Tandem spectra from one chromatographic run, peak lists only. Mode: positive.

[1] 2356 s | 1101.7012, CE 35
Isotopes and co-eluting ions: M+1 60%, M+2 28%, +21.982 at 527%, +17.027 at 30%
peakList = {339.3136: 63, 391.2740: 22, 485.2574: 126, 486.2740: 82, 487.1567: 23, 504.2212: 42, 514.3586: 30, 536.1048: 30, 598.4304: 26, 607.2552: 102, 608.2538: 27, 632.3341: 45, 647.2848: 213, 648.2802: 83, 665.2714: 999, 666.2720: 288, 745.3848: 42, 833.6351: 36, 834.4934: 27, 859.4966: 52, 891.3883: 54, 892.3564: 141, 937.2191: 25, 938.2972: 22, 970.4139: 26, 988.3083: 28, 1043.3848: 361, 1044.3795: 82, 1082.8293: 41, 1083.6191: 252, 1084.6536: 108}

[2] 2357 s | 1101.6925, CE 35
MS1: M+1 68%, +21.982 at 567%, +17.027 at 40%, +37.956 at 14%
peakList = {339.1507: 69, 357.2822: 29, 485.2065: 101, 486.1903: 95, 504.3065: 36, 536.2386: 26, 598.3688: 23, 607.3245: 118, 632.2722: 53, 647.2266: 205, 648.2283: 77, 665.2805: 999, 666.3553: 255, 745.2982: 36, 746.3699: 21, 834.1110: 45, 859.4458: 38, 891.3340: 35, 892.2808: 135, 938.4353: 23, 939.4585: 21, 988.5670: 29, 1043.4498: 313, 1044.4647: 91, 1081.3973: 23, 1083.5641: 225, 1084.6558: 101}

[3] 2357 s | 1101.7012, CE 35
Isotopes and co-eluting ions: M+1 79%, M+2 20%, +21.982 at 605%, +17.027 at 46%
peakList = {339.1995: 56, 391.2772: 32, 485.2731: 175, 486.2605: 73, 504.3436: 40, 514.1915: 31, 536.2522: 35, 598.4775: 21, 607.3840: 80, 608.4512: 27, 632.2975: 33, 647.2648: 206, 648.2860: 65, 665.2844: 999, 666.3125: 240, 745.3347: 46, 834.3514: 37, 859.2729: 43, 891.3851: 39, 892.3931: 150, 893.3490: 32, 937.4781: 21, 938.4835: 24, 970.4047: 20, 988.3484: 29, 1043.3879: 331, 1044.5201: 69, 1083.5614: 250, 1084.6630: 141}

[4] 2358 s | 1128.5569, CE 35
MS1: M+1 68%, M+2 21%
peakList = {769.5752: 26, 787.2233: 78, 788.3619: 42, 819.4011: 511, 820.3717: 224, 837.3313: 86, 838.4149: 27, 891.4772: 57, 892.6088: 28, 916.4072: 59, 917.4918: 26, 948.4041: 51, 949.4735: 48, 966.3408: 999, 967.3619: 391, 981.4706: 69, 982.3932: 32, 995.6251: 20, 996.5992: 44, 997.7167: 39, 999.2135: 50, 1000.3911: 23, 1053.3619: 55, 1066.8497: 107, 1067.7115: 575, 1068.5980: 511, 1069.5770: 115, 1097.5494: 24, 1098.6763: 25, 1107.6018: 148, 1108.5908: 179, 1109.6052: 35}

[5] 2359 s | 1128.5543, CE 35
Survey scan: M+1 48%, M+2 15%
peakList = {787.3698: 54, 788.4442: 27, 819.3494: 556, 820.4581: 255, 837.2888: 81, 838.4094: 27, 891.4830: 44, 892.4886: 41, 916.3949: 67, 917.3744: 41, 948.3151: 67, 949.3518: 33, 966.3456: 999, 967.3588: 464, 981.2865: 71, 982.4382: 43, 997.6970: 27, 999.4178: 55, 1040.4250: 20, 1053.4830: 23, 1067.5947: 128, 1068.6287: 472, 1069.6960: 86, 1107.7623: 24, 1108.6552: 129, 1109.6362: 32}

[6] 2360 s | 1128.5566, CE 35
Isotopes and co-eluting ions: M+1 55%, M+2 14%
peakList = {769.4265: 21, 787.3801: 72, 788.2478: 21, 819.3260: 503, 820.4332: 229, 837.3047: 72, 838.4186: 34, 891.3993: 43, 892.5725: 47, 916.3464: 49, 917.4260: 36, 948.4209: 67, 949.4363: 43, 966.3075: 999, 967.3617: 415, 981.2930: 89, 982.2039: 30, 997.6932: 21, 999.3871: 39, 1053.4170: 42, 1066.6920: 27, 1067.8370: 120, 1068.6467: 370, 1069.6615: 85, 1070.6617: 24, 1098.7976: 24, 1108.0656: 30, 1108.6770: 97, 1109.6315: 31}

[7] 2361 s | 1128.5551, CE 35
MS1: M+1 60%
peakList = {769.3615: 29, 787.3206: 66, 788.4694: 27, 801.3422: 24, 819.3306: 549, 820.4205: 235, 837.3463: 102, 838.3396: 50, 891.5420: 51, 892.6062: 26, 916.3698: 53, 917.4454: 34, 948.3232: 45, 949.4106: 34, 964.4071: 23, 966.3262: 999, 967.3862: 412, 981.4070: 77, 982.4070: 50, 995.6213: 29, 996.5930: 38, 997.4952: 33, 999.2030: 52, 1000.2687: 24, 1039.6299: 35, 1053.3287: 38, 1066.8922: 167, 1067.6793: 846, 1068.6364: 454, 1069.6317: 78, 1079.5159: 23, 1097.5641: 31, 1098.6763: 23, 1107.6868: 243, 1108.6493: 119, 1109.6367: 42}

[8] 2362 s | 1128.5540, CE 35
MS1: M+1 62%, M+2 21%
peakList = {787.3149: 56, 788.4771: 30, 819.4001: 593, 820.3990: 237, 835.3228: 21, 837.3640: 75, 838.3804: 27, 891.3544: 61, 892.3578: 23, 916.2631: 62, 917.2914: 32, 948.4435: 69, 949.3866: 35, 965.7439: 126, 966.3569: 999, 967.3752: 427, 981.3265: 107, 982.3818: 33, 999.2527: 66, 1000.3879: 21, 1053.4153: 29, 1067.6157: 129, 1068.6405: 527, 1069.6903: 90, 1096.2101: 27, 1107.9340: 32, 1108.6425: 101, 1109.6542: 48}

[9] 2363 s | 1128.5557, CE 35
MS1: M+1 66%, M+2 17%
peakList = {787.3950: 53, 818.7759: 25, 819.3818: 500, 820.3595: 251, 837.3441: 85, 838.4431: 23, 891.4386: 39, 892.5042: 26, 916.2635: 53, 917.1615: 28, 948.4153: 61, 949.5508: 34, 966.3381: 999, 967.3606: 394, 981.3109: 98, 982.3680: 42, 996.5936: 56, 997.5930: 32, 999.4243: 47, 1039.6681: 23, 1053.6327: 33, 1066.5930: 110, 1067.6411: 811, 1068.6243: 415, 1069.7029: 89, 1097.5955: 36, 1107.6842: 231, 1108.7065: 122, 1109.7577: 36}

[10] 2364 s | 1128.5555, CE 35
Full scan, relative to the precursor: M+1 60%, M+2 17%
peakList = {787.3777: 49, 788.5110: 26, 801.5020: 23, 819.3523: 507, 820.4137: 192, 837.3190: 57, 838.3352: 23, 891.4114: 56, 892.4714: 26, 916.3628: 46, 917.3627: 25, 948.2828: 66, 949.3733: 29, 964.4034: 22, 966.2842: 999, 967.3171: 370, 981.2511: 99, 982.2877: 40, 996.5443: 24, 997.5052: 46, 999.3193: 28, 1000.2848: 25, 1066.5206: 48, 1067.6193: 367, 1068.6034: 480, 1069.5764: 91, 1096.2535: 20, 1097.4811: 20, 1107.6178: 73, 1108.6268: 120, 1109.6130: 32}

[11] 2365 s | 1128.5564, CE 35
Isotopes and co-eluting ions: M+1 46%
peakList = {787.3962: 44, 788.5664: 21, 819.3030: 575, 820.4526: 217, 836.6599: 21, 837.3767: 65, 865.5886: 21, 891.3959: 43, 892.5060: 22, 916.4045: 73, 948.3748: 46, 949.4017: 34, 964.2975: 26, 966.3177: 999, 967.3370: 424, 981.4016: 111, 982.4948: 33, 995.5662: 22, 996.5979: 60, 997.5417: 42, 999.2617: 34, 1039.5442: 29, 1040.7991: 25, 1053.3372: 38, 1066.7811: 132, 1067.6421: 986, 1068.6262: 456, 1069.6318: 82, 1078.2170: 24, 1096.2516: 26, 1097.6090: 42, 1107.6122: 267, 1108.6487: 131, 1109.6324: 25}

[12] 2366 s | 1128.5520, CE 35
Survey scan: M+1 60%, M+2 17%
peakList = {787.5186: 60, 819.3346: 626, 820.4641: 289, 837.2483: 79, 838.3353: 29, 891.4598: 44, 892.5710: 26, 916.3417: 63, 917.3396: 42, 948.3944: 71, 949.4232: 48, 964.2266: 21, 965.7247: 110, 966.3694: 999, 967.3630: 474, 981.3131: 139, 982.3983: 40, 996.4467: 24, 997.6864: 34, 999.3021: 40, 1053.4901: 38, 1066.9543: 70, 1067.6577: 333, 1068.6552: 557, 1069.6417: 80, 1097.6815: 22, 1107.6292: 73, 1108.6440: 148, 1109.7706: 33}

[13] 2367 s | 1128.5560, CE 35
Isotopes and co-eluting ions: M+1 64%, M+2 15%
peakList = {787.3546: 33, 800.9982: 20, 819.3632: 523, 820.4340: 177, 837.2478: 56, 891.3992: 46, 892.3690: 21, 916.4037: 57, 917.3917: 34, 948.4524: 58, 949.4252: 24, 966.3300: 999, 967.3582: 420, 981.3512: 113, 982.4269: 44, 996.5516: 39, 997.6353: 22, 1054.5294: 25, 1066.7249: 82, 1067.6304: 450, 1068.6017: 466, 1069.6334: 101, 1098.3694: 22, 1107.6327: 132, 1108.6825: 129, 1109.5776: 32}

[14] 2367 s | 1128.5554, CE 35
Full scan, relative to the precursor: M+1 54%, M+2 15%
peakList = {787.4850: 38, 788.5004: 33, 819.4034: 582, 820.4170: 223, 835.4528: 24, 837.2770: 36, 891.3409: 41, 892.3842: 25, 916.2312: 64, 917.2990: 32, 948.4180: 50, 949.3726: 24, 966.3453: 999, 967.3728: 390, 981.3113: 104, 982.5134: 28, 997.6008: 26, 999.2585: 38, 1053.2600: 38, 1054.3147: 26, 1066.5175: 23, 1067.5739: 141, 1068.5883: 376, 1069.6968: 77, 1107.9124: 26, 1108.6576: 144, 1109.7216: 31}

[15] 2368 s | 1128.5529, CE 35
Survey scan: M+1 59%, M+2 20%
peakList = {787.2902: 44, 788.3356: 25, 801.5293: 23, 819.3456: 584, 820.4064: 256, 837.4398: 33, 891.4542: 61, 892.4637: 39, 916.3048: 55, 917.4084: 22, 948.5090: 58, 949.4739: 44, 965.6407: 54, 966.3141: 999, 967.3378: 361, 981.3407: 158, 982.5286: 67, 997.6089: 32, 999.3624: 21, 1053.2317: 36, 1067.7037: 60, 1068.6692: 415, 1069.6624: 70, 1096.4437: 27, 1098.6821: 25, 1108.6927: 99, 1109.4967: 22}

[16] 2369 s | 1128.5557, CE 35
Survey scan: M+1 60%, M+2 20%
peakList = {787.3008: 50, 788.2281: 24, 819.3904: 573, 820.4601: 269, 837.3059: 50, 891.4020: 45, 916.3649: 57, 917.3680: 29, 948.4180: 74, 949.4429: 27, 964.3590: 23, 966.3367: 999, 967.4504: 411, 981.2960: 104, 982.3816: 59, 997.5480: 27, 1053.3562: 30, 1054.5073: 20, 1066.9498: 43, 1067.6903: 240, 1068.6340: 482, 1069.6445: 96, 1098.7352: 22, 1107.6884: 42, 1108.7141: 127, 1109.7002: 33}

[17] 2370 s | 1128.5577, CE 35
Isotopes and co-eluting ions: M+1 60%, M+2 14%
peakList = {787.3591: 41, 788.5979: 23, 819.4200: 527, 820.3699: 219, 837.2944: 53, 838.4065: 21, 891.4083: 46, 892.4719: 34, 916.4291: 59, 917.4421: 30, 948.3416: 60, 949.3136: 29, 966.3191: 999, 967.4783: 426, 981.3851: 109, 982.4291: 49, 996.6819: 30, 997.5959: 42, 999.3378: 25, 1000.4381: 21, 1053.3635: 28, 1054.5240: 24, 1066.9061: 82, 1067.6635: 370, 1068.6156: 544, 1069.6348: 125, 1098.6987: 23, 1107.7163: 112, 1108.6855: 162, 1109.8693: 33}

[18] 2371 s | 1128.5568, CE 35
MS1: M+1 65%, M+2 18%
peakList = {787.3638: 59, 788.3602: 28, 819.3563: 481, 820.3501: 234, 837.2573: 44, 865.4159: 21, 891.4200: 45, 916.3020: 63, 917.3695: 21, 948.4135: 53, 949.4525: 27, 964.4620: 26, 966.3153: 999, 967.3341: 352, 981.2451: 153, 982.3159: 52, 996.5027: 54, 997.6409: 27, 1053.5117: 29, 1066.0223: 24, 1066.8308: 110, 1067.6398: 833, 1068.6547: 525, 1069.6829: 112, 1097.6057: 31, 1098.6205: 27, 1107.6785: 192, 1108.6503: 151, 1109.6400: 32, 1110.3756: 21}

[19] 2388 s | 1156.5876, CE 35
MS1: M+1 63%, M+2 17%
peakList = {797.4902: 42, 815.3998: 69, 816.3871: 44, 847.3719: 582, 848.4153: 225, 865.3306: 71, 919.4282: 50, 920.5458: 28, 944.2836: 80, 945.3344: 22, 976.4965: 82, 977.4446: 43, 994.3123: 999, 995.4187: 422, 1009.2977: 157, 1010.4795: 63, 1027.3605: 34, 1028.4016: 24, 1081.4237: 31, 1106.2753: 25}

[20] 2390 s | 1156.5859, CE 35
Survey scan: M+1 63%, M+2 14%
peakList = {797.3871: 38, 815.4120: 86, 816.4828: 42, 847.4193: 533, 848.5330: 241, 865.3931: 51, 866.4164: 34, 919.4139: 53, 944.3920: 74, 945.2762: 31, 976.4418: 72, 977.4061: 38, 994.3964: 999, 995.4127: 398, 1009.3165: 152, 1010.4365: 65, 1027.2559: 27, 1081.3876: 30}

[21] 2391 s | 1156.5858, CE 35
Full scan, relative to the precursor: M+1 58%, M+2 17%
peakList = {797.3831: 37, 798.5383: 21, 815.3392: 50, 816.4868: 33, 847.4005: 572, 848.4951: 271, 865.4214: 57, 866.3064: 21, 919.5618: 48, 920.6030: 24, 944.4224: 58, 945.3063: 25, 976.4124: 97, 977.3695: 47, 994.3461: 999, 995.3579: 434, 1009.2842: 140, 1010.3362: 59, 1027.3834: 41, 1081.3485: 21, 1082.4045: 34, 1106.4806: 22}

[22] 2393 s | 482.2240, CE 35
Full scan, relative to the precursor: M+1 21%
peakList = {212.9545: 49, 231.0097: 73, 316.8882: 175, 334.9706: 999, 336.0128: 43, 446.8801: 57}

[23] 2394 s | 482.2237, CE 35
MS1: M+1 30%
peakList = {213.0005: 42, 231.0009: 70, 316.8424: 223, 334.9599: 999, 335.9336: 44, 446.9925: 56, 464.5122: 20}

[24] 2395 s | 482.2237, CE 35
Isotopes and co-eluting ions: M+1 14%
peakList = {213.0069: 31, 231.0182: 88, 316.7888: 203, 334.9462: 999, 336.0931: 71, 447.0035: 57}

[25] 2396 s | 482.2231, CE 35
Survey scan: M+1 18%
peakList = {212.9243: 48, 230.9695: 70, 316.3016: 42, 316.9548: 164, 334.9964: 999, 336.1162: 46, 447.0947: 47}

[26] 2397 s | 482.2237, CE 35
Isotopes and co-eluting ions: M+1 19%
peakList = {213.0195: 43, 230.9310: 81, 316.2908: 39, 316.9430: 173, 334.9344: 999, 335.9269: 60, 446.9611: 69}

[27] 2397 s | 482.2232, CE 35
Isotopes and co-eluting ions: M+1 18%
peakList = {213.1310: 32, 230.9349: 76, 316.3453: 32, 316.9604: 143, 334.9297: 999, 336.0029: 63, 447.0216: 43, 464.4605: 23}

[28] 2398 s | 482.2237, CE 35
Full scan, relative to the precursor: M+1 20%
peakList = {212.9448: 41, 230.9745: 75, 316.2678: 26, 316.9024: 166, 334.9959: 999, 336.0296: 58, 447.0187: 60}

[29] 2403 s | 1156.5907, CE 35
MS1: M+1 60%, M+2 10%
peakList = {815.3270: 61, 816.4185: 28, 847.4374: 579, 848.4268: 248, 865.4220: 64, 866.4100: 23, 919.4114: 51, 920.4608: 24, 944.3621: 52, 945.4376: 30, 976.2938: 75, 977.4036: 51, 994.3922: 999, 995.3856: 451, 1009.3351: 110, 1010.4921: 50, 1027.3030: 37, 1081.5660: 32, 1097.4128: 27, 1106.3174: 25}

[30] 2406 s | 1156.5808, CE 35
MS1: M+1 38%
peakList = {815.3596: 59, 816.4590: 28, 829.4979: 22, 847.4125: 581, 848.4159: 254, 865.3209: 65, 919.4274: 58, 944.3967: 73, 945.2581: 34, 976.4287: 67, 977.4849: 50, 994.3580: 999, 995.3562: 427, 1009.2996: 122, 1010.2384: 50, 1027.3596: 23, 1081.3802: 32, 1082.5327: 28, 1097.5255: 32}

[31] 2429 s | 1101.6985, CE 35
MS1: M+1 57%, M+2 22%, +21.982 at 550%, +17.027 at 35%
peakList = {339.2643: 63, 391.3208: 22, 485.2253: 122, 486.1941: 98, 487.2908: 25, 504.3591: 51, 514.1824: 33, 536.2811: 35, 607.3715: 116, 632.1421: 46, 647.2548: 197, 648.2990: 92, 665.2811: 999, 666.3025: 215, 745.3544: 20, 834.3910: 41, 859.4562: 33, 874.6785: 20, 875.5472: 21, 891.3911: 52, 892.3552: 122, 893.3069: 39, 970.5757: 29, 988.4564: 32, 1043.3936: 349, 1044.5085: 62, 1083.5168: 274, 1084.5516: 131}

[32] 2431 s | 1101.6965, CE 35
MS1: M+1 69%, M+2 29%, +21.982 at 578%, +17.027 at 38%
peakList = {339.1177: 70, 391.2225: 27, 485.2660: 82, 486.2809: 85, 504.2852: 42, 514.2557: 32, 536.0850: 30, 607.2303: 101, 632.2928: 42, 647.2178: 214, 648.3234: 87, 665.2352: 999, 666.4196: 249, 745.3298: 37, 823.3346: 23, 834.1664: 41, 835.3975: 23, 874.0082: 23, 891.4296: 53, 892.4115: 157, 893.5148: 26, 970.4982: 26, 1043.4100: 308, 1044.5721: 108, 1083.5656: 278, 1084.6161: 143}

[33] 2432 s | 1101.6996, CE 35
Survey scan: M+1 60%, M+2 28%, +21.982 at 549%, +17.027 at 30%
peakList = {339.1915: 41, 391.3761: 27, 485.2183: 160, 486.1910: 111, 504.0718: 31, 536.2515: 25, 598.4009: 26, 607.1949: 104, 608.2593: 37, 619.3546: 30, 632.3550: 42, 637.2022: 36, 647.2153: 231, 648.2783: 110, 665.2432: 999, 666.2559: 276, 745.3477: 39, 746.4398: 22, 834.3539: 38, 859.3990: 42, 873.3616: 29, 875.3984: 26, 891.3380: 52, 892.3528: 143, 893.3816: 27, 970.5000: 22, 988.4308: 29, 1043.3662: 351, 1044.3805: 99, 1083.5549: 275, 1084.5254: 138}

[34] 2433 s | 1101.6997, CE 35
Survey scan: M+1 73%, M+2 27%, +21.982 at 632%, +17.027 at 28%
peakList = {339.2265: 55, 485.3010: 118, 486.2623: 123, 504.3680: 40, 514.3439: 26, 536.2635: 52, 607.3082: 80, 608.2313: 22, 632.3010: 61, 647.2541: 286, 648.2806: 75, 665.2219: 999, 666.3295: 224, 745.3948: 38, 834.2675: 49, 859.5029: 44, 891.4186: 37, 892.3937: 151, 893.3937: 25, 988.6246: 21, 1043.4087: 291, 1044.4335: 68, 1073.5992: 20, 1083.5381: 239, 1084.6598: 129}

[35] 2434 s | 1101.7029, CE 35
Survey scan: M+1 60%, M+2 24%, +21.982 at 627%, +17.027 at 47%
peakList = {339.2564: 32, 485.2947: 118, 486.2438: 61, 504.3695: 31, 536.2141: 25, 607.2645: 80, 632.3004: 26, 647.2776: 171, 648.3931: 58, 665.2870: 999, 666.4330: 245, 745.3300: 46, 834.3656: 38, 874.5983: 28, 891.5225: 50, 892.4749: 110, 893.5756: 46, 1043.3662: 342, 1044.5006: 75, 1083.6204: 186, 1084.6570: 96}

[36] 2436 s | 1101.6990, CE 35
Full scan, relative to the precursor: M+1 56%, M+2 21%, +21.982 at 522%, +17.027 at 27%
peakList = {339.3053: 53, 485.2933: 100, 486.3253: 105, 504.3307: 42, 514.3506: 32, 535.3025: 21, 536.2728: 27, 598.2329: 49, 607.2474: 136, 608.3099: 21, 632.3595: 35, 637.2955: 20, 647.3842: 182, 648.4373: 74, 665.3015: 999, 666.2792: 226, 745.2573: 35, 859.4180: 35, 874.5667: 23, 891.7050: 64, 892.3704: 133, 893.2401: 32, 971.4958: 41, 989.4126: 22, 1042.8644: 39, 1043.4672: 270, 1044.4974: 95, 1082.8782: 31, 1083.6053: 231, 1084.7145: 135}

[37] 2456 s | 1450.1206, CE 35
peakList = {545.1330: 220, 609.3826: 257, 613.8276: 207, 830.4618: 208, 859.0443: 200, 926.0277: 190, 969.3429: 219, 970.4817: 280, 1020.5593: 214, 1072.5822: 395, 1123.5126: 184, 1147.0211: 317, 1180.9955: 205, 1195.7672: 338, 1199.2280: 494, 1210.5344: 200, 1211.4805: 185, 1240.6996: 207, 1245.0837: 195, 1277.3436: 228, 1296.4901: 334, 1362.0237: 329, 1363.0526: 198, 1374.3839: 219, 1377.2477: 316, 1382.3446: 195, 1390.1653: 301, 1393.2493: 240, 1402.0598: 242, 1404.2660: 178, 1406.9576: 201, 1410.7870: 999, 1411.6234: 409, 1412.5461: 675, 1417.3322: 316, 1429.6180: 186}

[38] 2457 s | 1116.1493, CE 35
peakList = {563.5287: 317, 609.3345: 307, 665.1816: 289, 805.5695: 154, 810.7050: 308, 811.4594: 255, 820.0355: 291, 837.1410: 225, 875.2611: 207, 906.4427: 179, 933.9192: 197, 951.5510: 365, 952.3759: 914, 953.4575: 799, 1017.0963: 169, 1022.2372: 154, 1023.6411: 149, 1040.7438: 187, 1055.8683: 476, 1056.7557: 201, 1057.4313: 349, 1060.4109: 195, 1063.3008: 154, 1067.9014: 328, 1068.8971: 179, 1070.5126: 299, 1073.0448: 145, 1081.7072: 372, 1082.4366: 215, 1084.5973: 193, 1085.8088: 175, 1095.1628: 842, 1095.8444: 999, 1096.5179: 784, 1097.5325: 923, 1098.5715: 183}

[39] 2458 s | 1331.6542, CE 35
peakList = {539.1368: 391, 810.6564: 658, 811.4763: 829, 849.9398: 598, 851.0596: 714, 852.6749: 303, 876.4886: 472, 953.9486: 352, 964.0900: 665, 969.8422: 348, 971.9828: 340, 1029.7499: 400, 1091.1503: 411, 1109.4828: 333, 1115.6530: 422, 1193.5580: 314, 1223.6086: 382, 1226.5811: 332, 1227.9893: 492, 1229.5045: 314, 1239.5465: 521, 1240.9701: 347, 1246.7140: 470, 1256.8207: 438, 1283.1179: 483, 1284.0021: 403, 1285.2802: 445, 1285.9576: 328, 1288.5664: 356, 1292.5676: 616, 1293.6449: 999, 1294.3776: 813, 1299.2065: 430, 1306.4568: 544, 1309.2559: 409, 1312.7067: 404}

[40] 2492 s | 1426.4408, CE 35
peakList = {609.2549: 777, 610.3625: 631, 810.3970: 390, 865.3461: 228, 954.5221: 297, 1000.7841: 218, 1059.7039: 255, 1084.0038: 289, 1090.8885: 247, 1092.4362: 278, 1102.2733: 323, 1116.9695: 308, 1124.0648: 316, 1175.6407: 362, 1180.3087: 359, 1197.2892: 452, 1203.5079: 296, 1225.5721: 284, 1229.4242: 228, 1253.2413: 263, 1254.6750: 228, 1261.3989: 227, 1263.0229: 248, 1267.1461: 238, 1292.7448: 336, 1320.9764: 323, 1326.0454: 238, 1343.2501: 245, 1362.3086: 297, 1370.0234: 399, 1378.3506: 267, 1380.2736: 416, 1386.8942: 696, 1387.9263: 582, 1389.2480: 719, 1389.8843: 999}

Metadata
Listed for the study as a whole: Arabidopsis thaliana, blank sample
Instrument: LTQ-FT (Thermo Fisher Scientific)
This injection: genotype: wild-type; organism: Arabidopsis thaliana; tissue: leaf
Study: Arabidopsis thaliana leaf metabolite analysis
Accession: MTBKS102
